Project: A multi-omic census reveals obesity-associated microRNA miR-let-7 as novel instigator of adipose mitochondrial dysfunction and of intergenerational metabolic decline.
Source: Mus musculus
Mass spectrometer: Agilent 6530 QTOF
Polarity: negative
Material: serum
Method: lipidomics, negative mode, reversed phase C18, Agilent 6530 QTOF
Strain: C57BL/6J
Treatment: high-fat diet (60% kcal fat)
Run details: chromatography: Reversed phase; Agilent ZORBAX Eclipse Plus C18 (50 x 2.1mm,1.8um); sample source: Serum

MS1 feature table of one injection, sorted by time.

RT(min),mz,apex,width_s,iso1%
10.71,356.965,1.6e3,13,-
10.71,146.974,1.1e3,14,-
10.71,379.091,1.1e3,8,-
10.72,240.098,1.7e3,23,-
10.72,197.963,1.4e3,59,-
10.72,337.231,1.4e3,7,-
10.73,288.017,2.2e3,3,-
10.73,390.003,1.6e3,52,-
10.73,946.907,1.3e3,6,-
10.74,441.001,1.8e3,17,-
10.75,675.019,1.7e3,3,-
10.75,340.125,1.5e3,77,-
10.76,387.184,2.3e3,5,-
10.76,209.005,2.2e3,29,-
10.76,390.008,1.7e3,7,-
10.76,297.082,1.6e3,6,-
10.77,146.970,1.2e3,6,-
10.77,540.000,1.2e3,28,-
10.79,219.006,1.6e3,17,-
10.79,202.032,1.5e3,8,-
10.79,423.134,1.4e3,7,-
10.79,195.084,1.2e3,16,-
10.80,489.283,1.4e3,52,-
10.80,447.025,2.4e3,4,-
10.80,529.031,1.3e3,2,-
10.80,611.010,1.2e3,7,-
10.81,101.002,2.0e3,3,-
10.81,234.975,1.3e3,8,-
10.82,335.034,2.6e3,144,-
10.82,203.027,2.0e3,7,-
10.82,520.970,2.0e3,50,-
10.82,221.000,1.9e3,39,-
10.83,423.127,1.4e3,5,-
10.83,422.999,1.2e3,8,-
10.83,401.139,1.1e3,4,-
10.84,288.013,2.2e3,5,-
10.84,966.851,1.9e3,13,-
10.84,478.992,1.4e3,11,-
10.84,949.000,1.2e3,9,-
10.84,854.998,1.1e3,5,-
10.85,171.097,1.2e3,4,-
10.85,942.838,1.6e3,6,47
10.85,238.998,1.4e3,7,-
10.86,967.858,1.4e3,13,73
10.86,471.029,1.4e3,31,-
10.87,724.997,1.6e3,55,-
10.87,192.959,1.4e3,21,-
10.88,422.131,3.3e3,217,-
10.89,202.031,1.7e3,15,-
10.89,675.024,1.7e3,10,-
10.89,961.040,1.5e3,33,-
10.89,274.965,1.2e3,10,-
10.89,269.242,1.2e3,8,-
10.90,269.245,1.4e3,3,-
10.90,865.019,1.2e3,20,-
10.90,146.974,1.2e3,8,-
10.90,305.214,3.5e3,4,-
10.90,531.468,1.6e3,87,-
10.90,401.132,1.3e3,11,-
10.90,381.229,1.3e3,3,-
10.90,969.855,1.1e3,7,-
10.92,253.033,2.4e3,36,-
10.92,422.996,1.3e3,133,-
10.92,142.115,1.3e3,11,-
10.92,629.016,1.1e3,48,-
10.93,220.998,2.1e3,8,-
10.93,225.023,1.9e3,16,-
10.93,307.027,1.9e3,14,-
10.93,299.145,1.5e3,9,-
10.93,325.187,1.5e3,4,-
10.93,403.121,1.2e3,7,-
10.93,848.987,1.1e3,7,-
10.94,101.003,2.2e3,4,-
10.94,848.978,1.1e3,11,-
10.95,356.967,1.9e3,21,-
10.95,181.070,1.4e3,6,-
10.95,553.025,1.3e3,5,-
10.95,400.149,2.0e3,4,-
10.95,487.304,1.5e3,79,-
10.95,102.933,1.4e3,41,-
10.95,504.132,1.2e3,40,-
10.96,352.211,1.5e3,10,-
10.96,181.066,1.4e3,3,-
10.97,635.036,1.1e3,6,-
10.98,288.015,2.3e3,7,-
10.98,390.006,1.6e3,15,-
10.99,179.059,1.8e3,10,-
10.99,337.231,1.8e3,11,-
10.99,308.000,1.4e3,14,-
10.99,948.995,1.3e3,4,48
10.99,1079.979,1.3e3,56,77
10.99,520.907,1.2e3,4,-
10.99,464.137,1.2e3,17,-
11.00,269.089,3.1e3,83,-
11.00,489.292,1.4e3,8,-
11.00,297.152,1.2e3,11,-
11.01,160.975,2.7e3,174,-
11.02,100.998,2.0e3,6,-
11.02,745.012,1.4e3,27,-
11.03,198.036,1.2e3,6,-
